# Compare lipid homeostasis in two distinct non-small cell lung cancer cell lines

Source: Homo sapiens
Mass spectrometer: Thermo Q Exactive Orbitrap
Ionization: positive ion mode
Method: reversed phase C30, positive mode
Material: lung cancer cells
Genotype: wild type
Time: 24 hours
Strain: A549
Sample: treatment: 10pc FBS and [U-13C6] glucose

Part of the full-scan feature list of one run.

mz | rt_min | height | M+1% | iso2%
738.507 | 16.94 | 6.9e5 | 49 | -
720.545 | 16.94 | 4.3e5 | - | -
724.558 | 16.94 | 2.5e5 | - | -
797.579 | 16.97 | 8.4e5 | 48 | 21
728.573 | 16.97 | 3.5e5 | - | -
1026.320 | 16.98 | 3.3e5 | 92 | 103
794.570 | 17.00 | 8.6e5 | 58 | -
998.290 | 17.00 | 5.3e5 | 94 | 80
729.578 | 17.00 | 4.8e5 | - | -
769.540 | 17.00 | 2.8e5 | - | -
764.523 | 17.01 | 1.3e6 | 52 | 29
1044.927 | 17.01 | 8.2e5 | 56 | 32
690.542 | 17.01 | 3.6e5 | - | -
297.242 | 17.01 | 2.0e5 | - | -
999.870 | 17.03 | 1.2e6 | 76 | 31
767.534 | 17.03 | 1.1e6 | - | -
709.613 | 17.03 | 3.7e5 | - | -
420.295 | 17.04 | 2.3e5 | - | -
1031.943 | 17.04 | 2.0e5 | - | -
696.495 | 17.06 | 6.4e5 | 53 | -
714.688 | 17.06 | 3.5e5 | - | -
649.658 | 17.06 | 3.4e5 | - | -
979.900 | 17.06 | 3.2e5 | 96 | -
715.690 | 17.06 | 2.8e5 | - | -
776.745 | 17.06 | 2.7e5 | - | -
750.572 | 17.06 | 2.2e5 | - | -
339.289 | 17.06 | 2.1e5 | - | -
767.591 | 17.07 | 6.2e5 | 67 | 92
766.587 | 17.07 | 4.0e5 | - | -
859.684 | 17.07 | 4.0e5 | - | -
691.574 | 17.07 | 3.3e5 | - | -
768.536 | 17.07 | 3.3e5 | - | -
739.747 | 17.07 | 2.3e5 | - | -
641.303 | 17.08 | 1.4e6 | 34 | -
708.512 | 17.08 | 9.9e5 | 45 | -
744.586 | 17.08 | 4.3e5 | - | -
763.578 | 17.08 | 3.8e5 | - | -
986.885 | 17.08 | 3.0e5 | - | -
700.638 | 17.08 | 2.9e5 | - | -
778.536 | 17.08 | 2.4e5 | - | -
